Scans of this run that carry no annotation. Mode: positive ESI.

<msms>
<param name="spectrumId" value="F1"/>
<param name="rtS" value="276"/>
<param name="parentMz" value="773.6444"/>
<mz>184.074 376.287 435.403 436.307 436.405 773.643</mz>
<intensity>6 7 9 100 11 67</intensity>
</msms>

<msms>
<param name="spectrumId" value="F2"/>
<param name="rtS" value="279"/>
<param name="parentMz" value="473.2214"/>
<mz>147.021 165.031 229.003 305.034 361.097 361.193 417.160 473.221</mz>
<intensity>12 5 4 6 11 4 100 45</intensity>
</msms>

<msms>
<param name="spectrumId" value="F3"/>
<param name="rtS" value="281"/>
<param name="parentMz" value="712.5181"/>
<mz>88.113 89.117 184.077 414.254 621.322 694.357 712.511</mz>
<intensity>15 6 5 1 18 13 100</intensity>
</msms>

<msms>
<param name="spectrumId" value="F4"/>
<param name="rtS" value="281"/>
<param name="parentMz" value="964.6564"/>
<mz>344.355 621.315 627.315 638.342 645.328 964.652</mz>
<intensity>2 11 45 2 33 100</intensity>
</msms>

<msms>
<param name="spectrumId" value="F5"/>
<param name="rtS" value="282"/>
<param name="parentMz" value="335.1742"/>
<mz>57.076 149.023 175.029 205.050 213.164 215.145 223.050 228.151 239.081 243.172 256.963 271.205 274.977 279.115 283.138</mz>
<intensity>15 74 34 37 14 47 38 10 10 100 77 48 48 64 43</intensity>
</msms>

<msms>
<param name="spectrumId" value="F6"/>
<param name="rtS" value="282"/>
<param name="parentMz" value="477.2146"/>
<mz>215.142 223.053 243.176 271.206 279.117 305.035 335.177 361.097 417.159</mz>
<intensity>9 14 4 22 28 20 57 39 100</intensity>
</msms>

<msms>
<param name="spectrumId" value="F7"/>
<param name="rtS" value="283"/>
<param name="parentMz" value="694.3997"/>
<mz>74.098 184.073 433.149 579.536 621.307 694.399</mz>
<intensity>7 2 3 48 7 100</intensity>
</msms>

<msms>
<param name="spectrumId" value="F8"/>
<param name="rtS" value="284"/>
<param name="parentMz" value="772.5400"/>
<mz>152.100 184.074 185.079 509.183 565.248 565.274 621.310 627.316 638.327 638.364 698.280 712.223 720.278 754.537</mz>
<intensity>10 66 8 6 16 4 100 6 28 9 19 7 12 8</intensity>
</msms>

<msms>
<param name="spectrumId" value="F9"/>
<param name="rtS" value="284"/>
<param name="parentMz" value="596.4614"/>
<mz>151.075 263.232 279.233 417.370 441.375 515.470 543.400 543.484 561.500 579.428 579.489 579.508 596.454</mz>
<intensity>36 7 5 100 5 5 9 16 29 15 10 14 89</intensity>
</msms>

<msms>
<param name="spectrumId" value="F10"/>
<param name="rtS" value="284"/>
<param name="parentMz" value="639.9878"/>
<mz>223.052 279.114 280.117 336.179 454.126 455.129 509.184 510.189 511.190 566.250 567.253 622.313 623.317</mz>
<intensity>6 5 4 5 9 5 8 31 22 19 20 70 100</intensity>
</msms>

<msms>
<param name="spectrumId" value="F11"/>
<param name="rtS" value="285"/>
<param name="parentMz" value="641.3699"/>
<mz>511.191 512.194 567.255 568.255 623.314 624.319</mz>
<intensity>11 16 6 15 5 100</intensity>
</msms>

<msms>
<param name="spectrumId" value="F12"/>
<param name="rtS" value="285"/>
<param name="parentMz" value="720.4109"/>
<mz>83.087 100.112 184.073 185.078 326.088 452.153 621.263 621.320 640.286 660.410 702.545 702.571 718.102 720.414</mz>
<intensity>1 10 22 4 1 1 1 7 1 2 2 3 1 100</intensity>
</msms>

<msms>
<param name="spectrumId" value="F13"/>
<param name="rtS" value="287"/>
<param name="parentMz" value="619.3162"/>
<mz>223.053 279.113 337.166</mz>
<intensity>45 100 55</intensity>
</msms>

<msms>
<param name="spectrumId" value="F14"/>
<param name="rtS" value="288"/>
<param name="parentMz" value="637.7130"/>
<mz>223.052 271.206 279.115 335.177 453.122 509.184 565.247 621.308</mz>
<intensity>5 5 6 8 11 37 28 100</intensity>
</msms>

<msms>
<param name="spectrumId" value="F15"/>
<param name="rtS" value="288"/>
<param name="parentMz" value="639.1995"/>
<mz>223.052 271.206 272.210 279.115 280.119 335.178 336.182 453.123 454.127 509.185 510.188 565.247 566.250 621.309 622.311 623.946</mz>
<intensity>6 5 6 7 6 8 10 8 11 20 29 10 35 11 100 5</intensity>
</msms>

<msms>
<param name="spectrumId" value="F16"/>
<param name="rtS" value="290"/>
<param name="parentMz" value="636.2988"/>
<mz>337.153 619.292 621.307</mz>
<intensity>15 100 11</intensity>
</msms>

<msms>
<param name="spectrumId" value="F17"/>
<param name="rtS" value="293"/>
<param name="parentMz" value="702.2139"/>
<mz>184.073 207.032 223.063 266.997 281.051 285.013 297.084 315.092 341.017 355.071 359.033 371.101 429.089 445.124 519.148 643.287 644.292 667.177 685.177 702.214</mz>
<intensity>51 4 15 7 15 4 8 3 25 60 5 53 39 35 5 6 20 13 5 100</intensity>
</msms>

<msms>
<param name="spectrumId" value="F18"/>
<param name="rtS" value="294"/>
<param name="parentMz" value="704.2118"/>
<mz>184.073 223.062 266.999 268.993 281.057 283.048 297.081 341.018 343.017 355.071 356.066 357.070 359.041 371.103 372.097 373.100 429.093 430.091 431.086 445.120 446.129 447.117 447.142 643.284 644.299 662.294 669.173 704.213</mz>
<intensity>21 6 5 7 8 8 4 9 9 21 12 20 5 21 6 27 8 9 20 8 4 10 6 19 95 5 16 100</intensity>
</msms>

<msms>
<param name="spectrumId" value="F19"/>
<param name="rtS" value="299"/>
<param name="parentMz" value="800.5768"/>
<mz>184.073 392.287 782.566 800.574</mz>
<intensity>19 3 69 100</intensity>
</msms>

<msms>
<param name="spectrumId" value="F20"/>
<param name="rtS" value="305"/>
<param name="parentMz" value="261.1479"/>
<mz>54.989 56.967 98.976 140.005 141.007 141.043 158.996 159.032 160.000 160.037 177.002 201.025</mz>
<intensity>6 20 100 8 8 44 58 8 38 5 12 12</intensity>
</msms>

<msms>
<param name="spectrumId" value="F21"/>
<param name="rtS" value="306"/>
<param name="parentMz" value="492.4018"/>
<mz>100.114 102.129 251.043 307.114 357.249 363.170 419.233 475.298 492.400</mz>
<intensity>5 100 6 23 4 64 46 92 54</intensity>
</msms>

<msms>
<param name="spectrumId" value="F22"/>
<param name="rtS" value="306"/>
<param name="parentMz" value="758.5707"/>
<mz>184.074 514.454 515.461 638.448 639.451 697.524 698.529 699.459 758.563</mz>
<intensity>17 2 5 2 10 5 48 2 100</intensity>
</msms>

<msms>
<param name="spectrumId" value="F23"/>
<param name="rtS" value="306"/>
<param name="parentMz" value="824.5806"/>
<mz>184.073 641.509 765.504 806.568 824.574</mz>
<intensity>11 7 13 51 100</intensity>
</msms>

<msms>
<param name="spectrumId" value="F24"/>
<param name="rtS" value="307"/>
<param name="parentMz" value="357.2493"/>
<mz>79.056 86.098 104.105 118.917 121.100 136.929 162.948 180.953 222.015 236.234 240.034 252.149 264.266 294.218 340.341 348.243 357.250</mz>
<intensity>3 4 2 4 3 2 36 3 3 11 6 3 7 6 14 29 100</intensity>
</msms>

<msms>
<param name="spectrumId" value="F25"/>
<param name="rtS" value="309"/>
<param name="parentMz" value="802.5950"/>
<mz>184.073 784.584 802.595</mz>
<intensity>20 100 66</intensity>
</msms>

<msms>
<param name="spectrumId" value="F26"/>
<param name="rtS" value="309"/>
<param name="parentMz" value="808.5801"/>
<mz>184.074 474.467 535.296 625.515 625.546 662.470 663.493 704.533 749.445 749.519 777.499 790.570 790.607 808.579</mz>
<intensity>12 1 1 1 2 1 2 3 2 7 2 23 2 100</intensity>
</msms>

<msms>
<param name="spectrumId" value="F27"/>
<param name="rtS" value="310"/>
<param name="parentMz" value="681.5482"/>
<mz>468.475 474.464 498.482 622.478 639.322 681.552</mz>
<intensity>2 1 15 28 2 100</intensity>
</msms>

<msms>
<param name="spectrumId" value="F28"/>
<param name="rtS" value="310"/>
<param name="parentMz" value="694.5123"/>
<mz>280.267 327.299 448.779 474.468 492.476 579.535 610.389 624.405 654.419 664.983 677.478 694.517</mz>
<intensity>1 1 2 6 7 26 1 2 2 10 1 100</intensity>
</msms>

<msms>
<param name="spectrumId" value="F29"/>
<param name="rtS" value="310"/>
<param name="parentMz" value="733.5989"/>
<mz>184.074 675.539 733.589</mz>
<intensity>35 100 48</intensity>
</msms>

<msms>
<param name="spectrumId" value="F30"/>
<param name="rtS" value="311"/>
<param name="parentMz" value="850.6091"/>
<mz>184.073 832.585</mz>
<intensity>21 100</intensity>
</msms>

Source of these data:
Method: reversed phase LC-QTOF
Run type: pooled QC
Study: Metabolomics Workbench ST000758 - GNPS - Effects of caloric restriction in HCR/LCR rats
